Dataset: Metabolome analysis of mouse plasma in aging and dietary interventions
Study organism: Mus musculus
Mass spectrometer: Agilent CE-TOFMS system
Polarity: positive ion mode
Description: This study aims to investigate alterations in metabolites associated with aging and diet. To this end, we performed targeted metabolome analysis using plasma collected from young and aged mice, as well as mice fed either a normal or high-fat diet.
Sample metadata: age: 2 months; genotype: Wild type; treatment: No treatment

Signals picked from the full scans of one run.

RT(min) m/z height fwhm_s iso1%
43.60 97.202 3.9e3 11 -
43.60 83.149 3.1e3 9 -
43.61 107.073 3.5e3 5 -
43.62 425.213 6.1e3 6 -
43.63 67.002 3.5e3 6 -
43.65 377.329 3.1e3 29 -
43.66 87.080 2.7e3 93 -
43.67 68.998 5.6e3 65 -
43.68 151.089 4.3e3 11 -
43.69 55.037 1.1e4 13 -
43.69 65.939 9.8e3 6 -
43.69 165.059 3.9e3 5 -
43.70 425.220 6.4e3 11 -
43.72 64.017 3.9e3 40 -
43.76 134.997 6.5e3 34 -
43.76 116.996 6.0e3 9 -
43.76 331.031 3.9e3 11 -
43.76 251.018 3.3e3 19 -
43.77 66.160 1.3e4 17 -
43.77 135.002 5.1e3 8 -
43.77 66.691 4.3e3 9 -
43.77 313.016 4.2e3 22 -
43.77 83.149 2.7e3 8 -
43.78 66.493 5.4e3 5 -
43.78 251.067 2.7e3 14 -
43.80 233.006 5.6e3 22 -
43.81 66.005 9.0e3 7 -
43.85 66.945 3.3e3 3 -
43.89 66.230 8.3e3 8 -
43.89 67.238 2.8e3 11 -
43.90 55.037 1.1e4 39 -
43.90 116.986 4.2e3 8 -
43.90 331.031 2.9e3 8 -
43.91 117.009 2.8e3 8 -
43.95 66.822 3.7e3 5 -
43.95 67.209 3.0e3 6 -
43.96 67.025 3.3e3 10 -
43.97 457.353 3.3e3 122 -
43.97 68.076 2.7e3 8 -
43.97 67.337 2.6e3 5 -
43.98 116.997 4.9e3 6 -
43.99 68.071 2.7e3 5 -
44.02 66.531 5.1e3 7 -
44.02 83.149 2.8e3 37 -
44.05 153.030 6.7e3 118 -
44.09 66.249 7.9e3 6 -
44.09 64.980 2.9e3 7 -
44.12 165.063 4.6e3 47 -
44.13 182.033 3.0e3 21 -
44.16 297.245 2.6e3 5 -
44.17 425.220 6.7e3 8 -
44.19 66.024 8.9e3 8 -
44.19 68.019 4.0e3 9 -
44.20 165.059 4.3e3 10 -
44.20 66.709 4.1e3 3 -
44.22 66.253 7.9e3 6 -
44.23 65.996 8.9e3 8 -
44.23 116.996 5.7e3 10 -
44.23 162.996 4.7e3 123 -
44.25 66.469 5.4e3 5 -
44.27 66.347 6.8e3 7 -
44.30 66.029 8.8e3 5 -
44.30 84.962 3.8e3 28 -
44.30 67.166 3.4e3 4 -
44.31 67.025 3.2e3 11 -
44.32 67.190 3.2e3 7 -
44.33 66.211 8.8e3 7 -
44.33 165.063 4.4e3 9 -
44.35 134.997 4.9e3 3 -
44.36 66.846 3.6e3 6 -
44.37 65.869 1.1e4 4 -
44.39 66.172 1.3e4 11 -
44.41 151.095 4.3e3 7 -
44.43 116.986 4.9e3 15 -
44.43 66.804 3.7e3 7 -
44.43 182.033 3.0e3 38 -
44.43 68.071 2.7e3 7 -
44.50 385.291 2.8e3 21 -
44.51 65.780 1.3e4 4 -
44.51 66.582 5.0e3 7 -
44.52 425.219 6.5e3 11 -
44.52 66.540 5.0e3 6 -
44.55 107.069 4.0e3 12 -
44.57 68.997 5.4e3 48 -
44.58 151.088 4.1e3 7 -
44.61 66.488 5.4e3 5 -
44.61 84.961 2.8e3 48 -
44.63 66.455 5.5e3 8 -
44.65 65.944 9.7e3 4 -
44.65 67.238 3.0e3 5 -
44.69 68.017 4.1e3 13 -
44.69 175.024 3.9e3 18 -
44.69 66.983 3.2e3 5 -
44.72 425.213 6.9e3 47 -
44.72 66.771 3.9e3 6 -
44.73 263.004 2.7e3 22 -
44.75 215.019 6.5e3 22 -
44.76 193.036 4.1e3 22 -
44.77 66.950 3.3e3 4 -
44.79 97.171 8.3e3 155 -
44.79 83.149 3.0e3 57 -
44.81 151.095 4.1e3 8 -
44.81 67.318 2.7e3 5 -
44.82 64.019 3.4e3 10 -
44.83 66.695 4.1e3 11 -
44.86 66.160 1.3e4 7 -
44.86 65.935 9.8e3 5 -
44.87 66.427 5.7e3 5 -
44.87 135.023 2.8e3 4 -
44.91 66.493 5.3e3 5 -
44.91 297.239 2.8e3 25 -
44.93 107.069 4.2e3 5 -
44.95 66.230 8.5e3 21 -
44.95 135.027 2.7e3 7 -
44.97 457.346 2.8e3 4 -
44.99 67.228 3.2e3 4 -
45.00 66.249 7.8e3 5 -
45.01 66.352 6.6e3 5 -
45.02 151.095 4.3e3 8 -
45.03 65.822 1.2e4 9 -
45.03 116.986 4.3e3 5 -
45.03 182.033 3.3e3 101 -
45.03 67.276 2.8e3 4 -
45.07 377.330 3.4e3 89 -
45.08 55.037 1.2e4 52 -
45.08 66.207 9.6e3 4 -
45.08 66.728 4.1e3 5 -
45.09 64.017 3.9e3 75 -
45.11 134.997 5.4e3 49 -
45.11 66.550 5.0e3 5 -
45.11 135.027 3.0e3 7 -
45.11 84.962 3.0e3 16 -
45.12 66.672 4.5e3 6 -
45.15 66.408 6.1e3 5 -
45.16 66.029 9.2e3 9 -
45.16 68.020 4.1e3 16 -
45.17 66.653 4.6e3 5 -
45.17 182.038 2.6e3 9 -
45.18 162.991 4.1e3 5 -
45.19 65.921 1.0e4 9 -
45.19 425.220 6.6e3 5 -
45.20 151.095 3.8e3 7 -
45.21 66.719 4.1e3 5 -
45.22 116.996 5.3e3 19 -
45.22 297.239 2.9e3 4 -
45.22 87.082 2.6e3 13 -
45.23 66.540 5.1e3 8 -
45.23 67.026 3.4e3 5 -
45.26 66.634 4.3e3 7 -
45.27 65.944 9.7e3 3 -
45.30 134.997 4.8e3 5 -
45.30 64.019 3.5e3 16 -
45.31 65.991 9.2e3 11 -
45.31 68.020 4.1e3 9 -
45.35 116.986 4.6e3 4 -
45.36 65.827 1.2e4 9 -
45.39 65.968 9.4e3 13 -
45.42 69.000 5.2e3 10 -
45.42 64.020 3.6e3 3 -
45.42 297.239 2.7e3 10 -
45.43 135.023 2.7e3 4 -
45.45 66.230 9.6e3 26 -
45.45 165.059 4.7e3 4 -
45.45 87.081 2.7e3 28 -
45.46 116.996 5.5e3 17 -
45.46 151.095 3.9e3 17 -
45.46 84.962 2.8e3 14 -
45.47 134.997 5.5e3 9 -
45.47 162.991 4.1e3 5 -
45.47 385.291 2.6e3 81 -
45.51 107.073 4.0e3 24 -
45.52 425.213 7.0e3 49 -
45.53 64.016 3.8e3 18 -
45.55 68.997 5.7e3 47 -
45.56 68.076 2.7e3 6 -
45.57 457.353 2.8e3 5 -
45.60 84.959 2.6e3 12 -
45.62 55.037 1.1e4 15 -
45.62 66.253 7.9e3 7 -
45.62 66.691 4.2e3 6 -
45.63 66.352 6.5e3 4 -
45.67 66.371 6.5e3 4 -
45.67 66.841 3.6e3 4 -
45.67 67.025 3.3e3 5 -
45.68 67.162 3.5e3 5 -
45.69 134.997 5.2e3 8 -
45.69 162.991 4.4e3 8 -
45.69 135.027 3.2e3 5 -
45.70 66.738 4.2e3 9 -
45.70 84.963 3.0e3 3 -
45.71 66.181 1.3e4 5 -
45.76 66.794 3.8e3 5 -
45.76 67.171 3.5e3 5 -
45.78 68.023 4.2e3 10 -
45.78 64.020 3.2e3 5 -
45.79 162.996 3.8e3 7 -
45.83 413.324 4.0e3 336 -
45.83 64.017 3.8e3 23 -
45.85 66.502 5.3e3 7 -
45.86 162.991 4.7e3 4 -
45.86 67.025 3.3e3 7 -
45.91 66.181 1.3e4 5 -
45.91 66.230 8.0e3 5 -
45.91 68.017 3.9e3 13 -
45.92 116.986 4.9e3 6 -
45.97 66.992 3.1e3 8 -
45.98 425.213 6.5e3 7 -
45.99 68.023 4.3e3 13 -
46.00 153.030 7.8e3 107 -
46.00 116.996 6.3e3 7 -
46.00 66.658 4.6e3 12 -
46.00 107.069 3.8e3 5 -
46.00 66.931 3.3e3 7 -
46.00 297.239 2.8e3 3 25
46.01 134.997 5.7e3 41 -
46.01 66.484 5.4e3 5 -
46.01 162.995 4.2e3 12 -
46.02 66.766 3.9e3 5 -
46.02 83.149 2.8e3 16 -
46.03 75.079 6.2e3 175 -
46.03 66.804 3.8e3 5 -
46.03 64.979 2.7e3 7 -
46.06 297.245 2.8e3 33 -
46.09 425.219 6.4e3 7 -
46.09 151.095 4.2e3 31 -
46.11 55.037 1.1e4 21 -
46.12 69.000 5.0e3 5 -
46.13 66.230 8.6e3 7 -
46.16 66.446 5.6e3 8 -
46.18 66.028 9.0e3 10 -
46.18 151.089 3.9e3 5 -
46.19 107.069 4.1e3 11 -
46.20 66.427 5.9e3 9 -
46.21 183.211 2.8e3 491 -
46.26 66.352 6.4e3 4 -
46.26 66.611 4.5e3 7 -
46.27 66.253 8.0e3 9 -
46.27 135.002 5.8e3 6 -
46.27 165.063 5.1e3 147 -
46.27 162.996 4.8e3 13 -
46.27 66.653 4.3e3 10 -
46.27 68.019 4.0e3 17 -
46.27 457.353 3.0e3 57 -
46.28 425.213 6.8e3 15 -
46.29 55.037 1.1e4 7 -
46.29 66.719 4.1e3 6 -
46.29 64.020 3.5e3 9 -
46.30 151.089 4.1e3 7 -
46.31 97.171 8.6e3 269 -
46.32 66.936 3.2e3 6 -
46.32 67.200 3.1e3 3 -
46.33 425.220 7.0e3 9 -
46.33 107.073 4.1e3 9 -
46.33 66.917 3.3e3 8 -
46.35 66.723 4.4e3 5 -
46.35 267.229 2.8e3 5 -
46.36 66.182 1.3e4 5 -
46.39 66.625 4.8e3 5 -
46.40 116.996 6.2e3 21 -
46.40 66.808 3.6e3 8 -
46.42 66.978 3.3e3 5 -
46.45 66.408 6.0e3 5 -
46.46 64.016 3.6e3 23 -
46.47 68.022 4.3e3 7 -
46.48 66.211 8.5e3 4 -
46.49 66.230 8.3e3 5 -
46.50 87.079 2.9e3 19 -
46.50 67.257 2.8e3 5 -
46.51 66.181 1.3e4 6 -
46.51 162.991 6.0e3 16 -
46.51 84.961 3.1e3 16 -
46.51 111.995 2.8e3 7 -
46.55 457.346 2.8e3 5 -
46.57 97.216 2.8e3 6 -
46.58 107.069 3.8e3 7 -
46.60 116.986 4.1e3 6 -
46.65 65.897 1.0e4 5 -
46.65 67.209 3.1e3 4 -
46.66 68.998 6.4e3 52 -
46.70 151.095 3.9e3 11 -
46.71 425.213 6.7e3 21 -
46.71 116.996 5.7e3 13 -
46.72 68.020 4.1e3 23 -
46.72 457.353 2.8e3 30 -
46.73 135.022 2.9e3 6 -
46.76 162.995 4.7e3 19 -
46.76 297.245 2.8e3 10 -
46.76 84.962 2.8e3 10 -
46.76 182.038 2.7e3 5 -
46.77 425.220 6.9e3 7 -
46.78 66.295 7.1e3 5 -
46.79 66.917 3.3e3 4 -
46.81 97.202 2.6e3 7 -
46.83 66.554 5.3e3 5 -
46.85 151.089 4.3e3 10 -
46.85 107.072 4.3e3 35 -
46.85 377.330 3.4e3 155 -
46.85 83.149 2.8e3 13 -
46.90 66.879 3.4e3 6 -
46.95 297.239 2.9e3 11 -
46.96 64.018 4.0e3 45 -
46.96 151.095 3.7e3 5 -
46.96 117.006 2.9e3 9 -
46.97 134.997 6.7e3 53 -
46.97 162.991 4.6e3 8 -
46.97 67.181 3.5e3 10 -
46.97 84.962 3.4e3 67 -
46.98 162.995 4.7e3 39 -
47.00 425.213 6.8e3 15 -
47.01 107.069 3.6e3 5 -
47.03 66.870 3.6e3 6 -
47.06 87.080 2.7e3 40 -
47.07 151.089 3.9e3 8 -
47.09 66.324 6.9e3 5 -
47.09 297.246 2.7e3 6 -
47.11 68.024 4.2e3 4 -
47.13 165.059 4.5e3 9 -
47.16 66.029 9.0e3 11 -
47.17 67.228 2.7e3 6 -
47.18 297.239 3.1e3 35 -
47.19 66.258 7.5e3 5 -
47.21 66.738 4.1e3 5 -
47.21 385.291 2.7e3 42 -
47.22 457.353 3.0e3 66 -
47.23 66.314 6.9e3 7 -
47.23 66.526 5.3e3 7 -
47.26 151.095 4.1e3 15 -
47.29 66.554 4.7e3 7 -
47.29 68.021 4.5e3 19 -
47.31 55.037 1.1e4 91 -
47.31 66.700 4.2e3 6 -
47.33 66.249 7.8e3 5 -
47.33 66.578 4.8e3 11 -
47.33 67.199 3.2e3 5 -
47.35 151.095 4.0e3 3 -
47.37 66.181 1.3e4 5 -
47.42 66.286 7.2e3 5 -
47.42 107.069 4.2e3 21 -
47.42 68.018 3.8e3 5 -
47.43 107.073 3.7e3 29 -
47.43 67.162 3.5e3 8 -
47.45 66.324 6.9e3 8 -
47.45 68.997 5.7e3 9 -
47.46 66.846 3.6e3 8 -
47.47 151.089 4.3e3 7 -
47.49 165.063 4.2e3 5 -
47.51 66.884 3.4e3 6 -
47.52 64.019 3.4e3 7 -
47.53 165.059 4.8e3 15 -
47.58 425.220 6.7e3 3 -
47.58 83.149 2.8e3 19 -
47.59 66.747 4.1e3 6 -
47.63 68.022 4.1e3 15 -
47.63 151.095 4.0e3 37 -
47.65 162.991 4.2e3 8 -
47.67 165.063 4.6e3 4 -
47.67 182.038 2.7e3 5 -
47.69 116.997 5.2e3 9 -
47.69 66.818 3.8e3 9 -
47.69 66.931 3.4e3 8 -
47.72 65.823 1.2e4 5 -
47.75 67.209 3.5e3 9 -
47.77 67.266 2.6e3 5 -
47.78 66.230 8.1e3 11 -
47.80 66.710 4.1e3 5 -
47.81 151.089 4.2e3 9 -
47.83 66.253 7.7e3 7 -
47.86 116.996 5.1e3 5 -
47.89 297.239 3.0e3 14 21
47.91 107.069 3.6e3 4 -
47.92 66.376 6.3e3 9 -
47.93 116.986 4.8e3 7 -
47.93 66.582 4.8e3 3 -
47.93 83.149 3.0e3 51 -
47.99 66.888 3.7e3 9 -
48.00 67.026 3.3e3 5 -
48.03 66.992 3.3e3 6 -
48.05 65.986 9.0e3 9 -
48.05 66.343 6.5e3 6 -
48.05 64.017 3.8e3 45 -
48.08 425.213 6.9e3 42 -
48.08 66.672 4.1e3 4 -
48.09 67.238 3.0e3 10 -
48.11 65.930 1.0e4 6 -
48.12 66.945 3.3e3 6 -
48.13 153.030 7.0e3 26 -
48.13 66.427 6.2e3 9 -
48.13 116.996 5.7e3 5 -
48.13 68.020 4.1e3 34 -
48.15 66.474 5.7e3 7 -
48.16 107.072 3.8e3 24 -
48.18 66.738 3.9e3 5 -
48.18 67.247 2.9e3 10 -
48.21 66.160 1.3e4 5 -
48.21 65.991 9.3e3 5 -
48.21 66.211 8.7e3 5 -
48.22 66.230 8.1e3 7 -
48.23 66.789 3.8e3 5 -
48.27 66.747 4.1e3 5 -
48.28 65.996 9.1e3 5 -
